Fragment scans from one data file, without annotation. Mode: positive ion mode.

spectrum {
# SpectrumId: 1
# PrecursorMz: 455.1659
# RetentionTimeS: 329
219.102 <6>
177.054 <6>
147.044 <30>
84.045 <100>
}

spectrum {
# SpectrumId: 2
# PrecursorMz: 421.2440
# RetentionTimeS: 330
385.127 <23>
371.210 <20>
339.123 <10>
286.120 <11>
259.097 <56>
215.070 <100>
195.029 <9>
167.071 <16>
159.044 <8>
131.129 <14>
97.065 <75>
93.070 <11>
72.081 <31>
69.034 <15>
}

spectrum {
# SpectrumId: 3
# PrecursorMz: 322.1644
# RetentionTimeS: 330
304.154 <100>
287.128 <31>
259.133 <49>
238.107 <48>
217.085 <7>
213.090 <5>
175.075 <27>
57.070 <55>
}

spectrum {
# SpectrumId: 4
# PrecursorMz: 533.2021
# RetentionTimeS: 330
309.113 <6>
167.070 <100>
161.060 <10>
159.081 <6>
123.044 <5>
107.050 <14>
79.055 <6>
}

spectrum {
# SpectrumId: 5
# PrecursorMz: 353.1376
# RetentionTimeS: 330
266.998 <6>
191.070 <7>
187.075 <6>
167.070 <100>
161.060 <21>
129.070 <10>
115.055 <13>
105.071 <14>
}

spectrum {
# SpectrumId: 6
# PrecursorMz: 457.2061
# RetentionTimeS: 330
373.126 <13>
271.099 <11>
191.143 <46>
153.091 <67>
149.133 <25>
147.044 <100>
133.101 <21>
121.101 <19>
117.034 <20>
99.044 <59>
91.055 <35>
85.029 <98>
79.055 <19>
57.034 <28>
}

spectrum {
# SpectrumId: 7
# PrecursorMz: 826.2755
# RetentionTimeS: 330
356.133 <100>
244.010 <79>
145.029 <48>
71.050 <43>
}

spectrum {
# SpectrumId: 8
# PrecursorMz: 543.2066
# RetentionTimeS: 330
207.102 <100>
189.091 <21>
178.063 <15>
151.039 <62>
}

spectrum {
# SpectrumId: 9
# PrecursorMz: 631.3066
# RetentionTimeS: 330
346.275 <100>
69.124 <81>
61.965 <77>
}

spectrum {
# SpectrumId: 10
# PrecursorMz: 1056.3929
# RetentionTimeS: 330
260.207 <31>
252.401 <32>
216.862 <100>
}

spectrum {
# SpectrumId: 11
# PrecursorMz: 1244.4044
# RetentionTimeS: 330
215.246 <100>
95.559 <18>
}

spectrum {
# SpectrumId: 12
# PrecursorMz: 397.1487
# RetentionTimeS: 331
207.102 <100>
205.050 <6>
179.034 <74>
171.080 <8>
160.052 <14>
149.060 <11>
147.044 <73>
135.044 <7>
123.044 <32>
119.049 <7>
85.029 <78>
81.034 <9>
67.055 <8>
}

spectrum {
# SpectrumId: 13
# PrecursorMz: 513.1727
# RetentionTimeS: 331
371.122 <91>
266.100 <100>
265.098 <46>
179.033 <95>
114.103 <43>
70.066 <90>
67.055 <40>
}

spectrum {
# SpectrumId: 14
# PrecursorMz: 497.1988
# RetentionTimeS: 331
411.201 <82>
411.153 <45>
287.038 <34>
245.063 <100>
}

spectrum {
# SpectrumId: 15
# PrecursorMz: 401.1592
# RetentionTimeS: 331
368.126 <30>
337.108 <26>
323.128 <49>
310.083 <29>
307.097 <32>
279.102 <26>
267.066 <36>
263.107 <35>
239.092 <22>
205.085 <49>
156.057 <27>
123.044 <20>
107.050 <100>
79.055 <49>
}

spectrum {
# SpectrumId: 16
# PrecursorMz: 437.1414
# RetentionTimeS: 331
275.089 <100>
}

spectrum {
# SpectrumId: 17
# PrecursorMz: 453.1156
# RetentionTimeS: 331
147.044 <100>
97.029 <95>
69.034 <81>
}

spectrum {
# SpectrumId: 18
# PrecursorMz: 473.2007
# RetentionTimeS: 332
137.059 <100>
123.117 <92>
123.044 <51>
117.033 <46>
91.055 <82>
81.070 <48>
69.034 <93>
57.034 <42>
}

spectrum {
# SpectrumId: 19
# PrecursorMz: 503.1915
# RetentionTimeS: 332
308.104 <23>
279.102 <58>
277.086 <34>
248.083 <41>
219.081 <65>
214.888 <28>
191.086 <39>
161.060 <100>
133.065 <22>
131.050 <37>
91.055 <33>
81.034 <30>
61.029 <32>
57.034 <19>
}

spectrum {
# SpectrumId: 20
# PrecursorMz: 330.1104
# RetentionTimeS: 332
254.058 <31>
236.046 <20>
226.063 <6>
208.052 <100>
180.057 <7>
}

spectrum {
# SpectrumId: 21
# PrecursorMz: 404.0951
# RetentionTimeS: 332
227.053 <100>
216.015 <52>
91.055 <44>
88.022 <26>
}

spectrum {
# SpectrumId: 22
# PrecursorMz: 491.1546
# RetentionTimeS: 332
149.060 <28>
145.028 <100>
117.034 <35>
107.050 <15>
79.055 <15>
}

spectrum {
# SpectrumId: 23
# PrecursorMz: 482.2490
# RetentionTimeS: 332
243.138 <100>
173.095 <30>
}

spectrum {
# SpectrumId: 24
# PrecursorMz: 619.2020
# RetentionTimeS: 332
167.070 <100>
98.592 <23>
}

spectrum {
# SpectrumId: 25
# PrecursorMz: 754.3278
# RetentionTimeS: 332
113.520 <98>
75.843 <100>
}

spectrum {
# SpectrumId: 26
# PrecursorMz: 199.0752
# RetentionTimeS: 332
184.125 <8>
171.116 <24>
157.101 <76>
142.078 <27>
119.086 <9>
101.024 <60>
97.029 <100>
93.070 <10>
69.070 <12>
67.018 <11>
}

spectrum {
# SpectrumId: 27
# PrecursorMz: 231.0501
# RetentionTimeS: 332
203.068 <25>
199.076 <13>
175.075 <24>
171.081 <12>
161.096 <7>
147.044 <7>
141.070 <10>
119.086 <9>
105.070 <13>
97.029 <60>
91.055 <13>
85.029 <100>
71.050 <32>
67.055 <27>
}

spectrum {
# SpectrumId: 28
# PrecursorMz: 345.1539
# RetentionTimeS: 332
330.077 <19>
172.039 <35>
166.099 <100>
154.063 <29>
140.071 <14>
123.044 <35>
109.029 <8>
81.034 <22>
68.998 <9>
}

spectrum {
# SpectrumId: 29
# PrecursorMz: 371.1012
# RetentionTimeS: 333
355.069 <100>
339.124 <5>
299.027 <8>
266.999 <22>
187.076 <6>
167.056 <10>
}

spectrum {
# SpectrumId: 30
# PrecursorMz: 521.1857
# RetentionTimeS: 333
131.049 <100>
103.055 <45>
}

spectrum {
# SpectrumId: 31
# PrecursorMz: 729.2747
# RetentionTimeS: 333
669.475 <96>
585.981 <90>
121.949 <93>
100.129 <90>
53.904 <100>
}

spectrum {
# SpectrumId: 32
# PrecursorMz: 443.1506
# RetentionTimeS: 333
383.149 <41>
351.120 <9>
247.074 <5>
193.086 <100>
192.077 <9>
189.054 <8>
178.009 <6>
161.060 <15>
150.013 <8>
142.032 <8>
132.057 <11>
123.044 <6>
83.050 <6>
}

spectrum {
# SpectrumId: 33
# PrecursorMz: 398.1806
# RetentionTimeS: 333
236.100 <90>
219.066 <22>
207.102 <12>
179.034 <11>
163.076 <12>
124.076 <17>
100.076 <100>
69.034 <51>
68.050 <8>
}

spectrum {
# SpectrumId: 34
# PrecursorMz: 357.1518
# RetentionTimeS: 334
285.011 <14>
279.104 <7>
235.076 <8>
177.055 <10>
175.076 <10>
161.060 <13>
73.047 <100>
}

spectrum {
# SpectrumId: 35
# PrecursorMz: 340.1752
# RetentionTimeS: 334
238.107 <9>
70.066 <100>
}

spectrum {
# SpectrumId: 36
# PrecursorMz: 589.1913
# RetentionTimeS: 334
311.128 <61>
308.103 <23>
263.107 <51>
231.080 <89>
215.922 <17>
203.086 <72>
191.086 <19>
159.028 <28>
133.065 <15>
105.070 <19>
97.029 <42>
91.055 <18>
85.029 <100>
73.029 <12>
}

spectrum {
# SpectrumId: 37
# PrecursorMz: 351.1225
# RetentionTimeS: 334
308.104 <13>
290.094 <100>
289.049 <23>
273.090 <99>
262.065 <14>
259.075 <59>
246.069 <32>
230.073 <27>
190.078 <11>
101.096 <14>
83.086 <93>
73.029 <16>
}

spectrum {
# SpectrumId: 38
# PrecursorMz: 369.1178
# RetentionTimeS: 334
324.100 <8>
315.087 <18>
305.081 <11>
279.103 <7>
247.075 <10>
207.099 <30>
203.087 <8>
137.060 <30>
123.044 <8>
107.050 <7>
85.029 <100>
83.013 <9>
73.029 <49>
69.034 <19>
}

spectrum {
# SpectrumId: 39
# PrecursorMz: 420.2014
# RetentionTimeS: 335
247.097 <29>
199.060 <19>
157.049 <42>
135.044 <100>
113.060 <11>
81.070 <38>
}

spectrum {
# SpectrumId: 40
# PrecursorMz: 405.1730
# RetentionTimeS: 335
303.087 <100>
275.091 <71>
163.039 <45>
123.044 <49>
95.086 <66>
}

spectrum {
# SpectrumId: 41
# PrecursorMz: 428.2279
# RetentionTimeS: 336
159.029 <24>
105.019 <32>
85.029 <100>
81.034 <39>
73.029 <11>
55.055 <13>
}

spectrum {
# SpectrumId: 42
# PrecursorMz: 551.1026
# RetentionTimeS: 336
173.060 <12>
105.019 <30>
81.034 <100>
69.034 <76>
57.034 <18>
}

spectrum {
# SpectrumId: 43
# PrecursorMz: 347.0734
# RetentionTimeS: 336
273.112 <32>
185.118 <43>
167.034 <91>
119.049 <100>
97.029 <50>
91.055 <81>
69.071 <58>
}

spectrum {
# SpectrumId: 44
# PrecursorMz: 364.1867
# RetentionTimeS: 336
329.149 <28>
287.127 <25>
247.097 <18>
241.122 <15>
229.087 <15>
215.071 <12>
203.071 <52>
185.095 <5>
173.096 <7>
163.039 <5>
95.061 <11>
70.066 <100>
57.071 <58>
}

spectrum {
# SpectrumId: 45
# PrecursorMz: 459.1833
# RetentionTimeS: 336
415.193 <100>
277.178 <11>
145.028 <15>
117.033 <15>
85.029 <12>
}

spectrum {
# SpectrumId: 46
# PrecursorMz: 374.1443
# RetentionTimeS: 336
288.008 <27>
213.039 <7>
109.029 <32>
85.029 <100>
75.044 <15>
55.018 <10>
}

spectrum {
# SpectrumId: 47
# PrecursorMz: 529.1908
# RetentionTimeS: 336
221.081 <23>
179.034 <100>
178.063 <31>
165.055 <57>
137.061 <22>
85.029 <37>
}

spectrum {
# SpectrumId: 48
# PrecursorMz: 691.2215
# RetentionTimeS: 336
171.530 <100>
}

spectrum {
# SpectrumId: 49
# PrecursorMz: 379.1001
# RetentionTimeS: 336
283.058 <59>
84.081 <100>
}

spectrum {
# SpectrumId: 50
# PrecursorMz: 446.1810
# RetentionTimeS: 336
273.076 <100>
271.059 <10>
219.101 <40>
201.091 <15>
186.068 <11>
105.071 <11>
85.065 <16>
}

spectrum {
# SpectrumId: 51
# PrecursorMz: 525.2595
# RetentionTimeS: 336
490.222 <79>
330.135 <26>
241.122 <31>
175.076 <65>
138.092 <38>
107.050 <100>
}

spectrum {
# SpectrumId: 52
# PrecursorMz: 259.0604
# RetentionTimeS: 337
245.230 <15>
231.102 <100>
213.055 <29>
201.054 <48>
199.076 <7>
184.053 <7>
173.059 <13>
157.101 <8>
141.070 <12>
105.073 <7>
91.054 <34>
85.029 <5>
}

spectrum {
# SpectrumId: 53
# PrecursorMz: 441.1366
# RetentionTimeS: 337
193.085 <27>
147.044 <100>
145.028 <17>
84.045 <11>
}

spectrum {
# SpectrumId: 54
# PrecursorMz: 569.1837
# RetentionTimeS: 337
353.083 <84>
273.067 <48>
191.031 <100>
97.029 <18>
}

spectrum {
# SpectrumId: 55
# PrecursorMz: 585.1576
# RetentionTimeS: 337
199.219 <72>
137.059 <100>
55.874 <62>
}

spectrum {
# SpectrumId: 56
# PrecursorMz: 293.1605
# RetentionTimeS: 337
275.092 <6>
233.128 <40>
147.044 <94>
130.123 <13>
81.070 <6>
72.081 <100>
}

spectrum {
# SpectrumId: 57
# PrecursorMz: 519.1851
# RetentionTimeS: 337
321.111 <100>
307.097 <85>
277.086 <27>
161.060 <38>
122.037 <35>
107.049 <20>
81.034 <13>
}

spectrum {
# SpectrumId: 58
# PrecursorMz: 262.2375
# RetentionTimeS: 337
198.063 <76>
160.084 <100>
156.175 <27>
85.065 <52>
}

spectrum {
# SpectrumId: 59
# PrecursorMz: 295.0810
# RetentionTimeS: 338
277.073 <13>
249.056 <15>
213.054 <10>
173.023 <12>
159.028 <7>
129.070 <6>
117.034 <100>
93.070 <10>
69.034 <81>
}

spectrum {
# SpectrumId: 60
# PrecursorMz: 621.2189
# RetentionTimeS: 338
293.161 <18>
291.146 <85>
263.150 <68>
258.052 <30>
178.049 <35>
162.031 <33>
133.029 <61>
114.103 <100>
60.056 <23>
}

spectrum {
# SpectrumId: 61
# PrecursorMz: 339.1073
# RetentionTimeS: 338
307.095 <6>
175.039 <6>
145.028 <100>
97.029 <36>
81.034 <9>
}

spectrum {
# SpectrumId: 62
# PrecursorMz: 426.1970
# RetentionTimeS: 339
382.155 <100>
85.065 <60>
85.029 <67>
}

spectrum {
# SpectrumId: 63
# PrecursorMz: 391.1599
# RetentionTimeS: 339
159.101 <8>
131.070 <11>
81.070 <8>
57.071 <100>
}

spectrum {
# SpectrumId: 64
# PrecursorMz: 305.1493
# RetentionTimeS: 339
152.071 <100>
145.028 <9>
130.050 <25>
81.071 <9>
}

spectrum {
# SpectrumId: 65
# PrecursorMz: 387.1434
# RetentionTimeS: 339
357.132 <76>
337.104 <100>
325.105 <26>
285.075 <41>
264.077 <32>
247.074 <52>
219.080 <37>
207.138 <32>
161.060 <26>
147.044 <33>
125.060 <27>
115.054 <24>
105.070 <29>
79.055 <35>
}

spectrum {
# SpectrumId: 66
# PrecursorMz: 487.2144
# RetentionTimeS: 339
333.079 <100>
163.039 <48>
145.028 <11>
85.029 <25>
70.066 <40>
}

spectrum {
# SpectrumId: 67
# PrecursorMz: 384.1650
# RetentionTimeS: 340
219.065 <9>
173.060 <11>
128.071 <19>
68.050 <100>
}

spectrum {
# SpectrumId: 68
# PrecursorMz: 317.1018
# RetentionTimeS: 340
167.034 <100>
137.060 <6>
}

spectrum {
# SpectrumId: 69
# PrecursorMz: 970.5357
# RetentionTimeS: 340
92.909 <100>
}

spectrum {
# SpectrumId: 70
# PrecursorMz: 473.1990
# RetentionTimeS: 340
311.145 <100>
279.025 <12>
207.138 <35>
163.039 <38>
147.077 <37>
147.044 <20>
123.081 <26>
123.044 <15>
81.034 <26>
}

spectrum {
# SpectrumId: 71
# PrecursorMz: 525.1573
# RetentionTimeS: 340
439.153 <80>
107.049 <62>
57.070 <100>
}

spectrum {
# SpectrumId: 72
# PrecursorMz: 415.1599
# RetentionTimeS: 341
331.118 <92>
319.118 <100>
265.107 <48>
259.098 <65>
229.086 <25>
207.101 <53>
201.054 <20>
165.054 <54>
147.044 <44>
137.059 <26>
107.049 <29>
103.039 <19>
93.070 <19>
85.029 <74>
}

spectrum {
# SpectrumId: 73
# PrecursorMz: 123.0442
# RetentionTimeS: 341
67.055 <100>
55.018 <31>
}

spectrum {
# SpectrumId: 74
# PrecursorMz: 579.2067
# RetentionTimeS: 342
233.081 <97>
205.086 <64>
201.054 <12>
155.060 <73>
129.102 <50>
117.070 <93>
110.036 <14>
84.081 <100>
65.039 <19>
}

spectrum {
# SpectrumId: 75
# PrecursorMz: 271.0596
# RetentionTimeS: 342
271.060 <100>
}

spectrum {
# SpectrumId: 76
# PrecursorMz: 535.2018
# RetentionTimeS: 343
421.149 <49>
325.107 <64>
307.097 <18>
283.096 <100>
271.096 <79>
255.101 <31>
241.087 <44>
227.107 <28>
223.096 <23>
213.091 <40>
201.055 <30>
185.060 <30>
127.039 <21>
69.034 <28>
}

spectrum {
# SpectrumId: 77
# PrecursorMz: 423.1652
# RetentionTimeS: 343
379.138 <79>
361.165 <62>
337.125 <14>
303.086 <100>
267.063 <13>
239.070 <25>
207.065 <16>
163.040 <53>
154.062 <87>
147.044 <34>
127.076 <64>
123.045 <15>
69.034 <22>
}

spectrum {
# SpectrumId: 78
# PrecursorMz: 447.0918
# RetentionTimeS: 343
243.065 <16>
145.028 <30>
119.049 <100>
91.055 <19>
}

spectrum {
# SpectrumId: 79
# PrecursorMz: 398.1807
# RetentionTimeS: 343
128.071 <100>
82.066 <21>
57.071 <10>
}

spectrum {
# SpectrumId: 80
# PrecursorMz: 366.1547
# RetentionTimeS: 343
267.100 <16>
224.083 <25>
219.066 <23>
204.124 <37>
161.059 <10>
114.055 <52>
97.029 <9>
57.071 <100>
}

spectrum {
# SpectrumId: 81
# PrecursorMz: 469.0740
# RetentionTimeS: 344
221.154 <96>
146.060 <100>
73.928 <76>
}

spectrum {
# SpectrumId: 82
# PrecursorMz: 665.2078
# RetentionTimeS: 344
138.458 <100>
62.140 <97>
}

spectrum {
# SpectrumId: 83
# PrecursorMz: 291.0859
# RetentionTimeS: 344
255.063 <7>
231.079 <8>
217.086 <60>
215.070 <11>
203.085 <6>
188.084 <17>
184.050 <5>
163.039 <14>
147.044 <29>
141.070 <22>
128.062 <22>
124.052 <8>
97.029 <100>
}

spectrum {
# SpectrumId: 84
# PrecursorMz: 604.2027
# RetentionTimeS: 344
230.081 <38>
176.071 <64>
149.060 <100>
144.081 <60>
89.039 <76>
81.034 <35>
}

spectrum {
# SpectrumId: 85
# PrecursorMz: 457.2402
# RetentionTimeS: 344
371.168 <65>
325.066 <27>
191.143 <100>
151.111 <75>
133.028 <59>
121.101 <67>
93.070 <45>
81.034 <72>
57.034 <32>
}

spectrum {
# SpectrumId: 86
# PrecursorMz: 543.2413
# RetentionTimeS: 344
499.252 <100>
457.243 <22>
287.038 <39>
221.243 <17>
204.101 <93>
179.034 <45>
178.063 <17>
145.028 <10>
71.050 <13>
}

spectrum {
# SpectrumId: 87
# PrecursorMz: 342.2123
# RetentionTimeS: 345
163.133 <100>
132.102 <6>
105.070 <7>
101.096 <19>
85.029 <18>
57.071 <23>
}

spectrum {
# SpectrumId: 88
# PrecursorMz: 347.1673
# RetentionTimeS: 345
217.029 <99>
201.037 <58>
167.034 <100>
131.142 <50>
}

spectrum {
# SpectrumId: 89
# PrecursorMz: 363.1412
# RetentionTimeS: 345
85.029 <100>
69.034 <71>
63.416 <53>
}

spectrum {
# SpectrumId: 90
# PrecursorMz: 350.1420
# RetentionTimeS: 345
294.080 <13>
272.164 <14>
228.138 <100>
214.123 <57>
206.117 <16>
}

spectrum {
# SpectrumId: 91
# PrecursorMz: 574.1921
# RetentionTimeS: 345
271.125 <17>
196.545 <21>
144.081 <51>
91.055 <100>
}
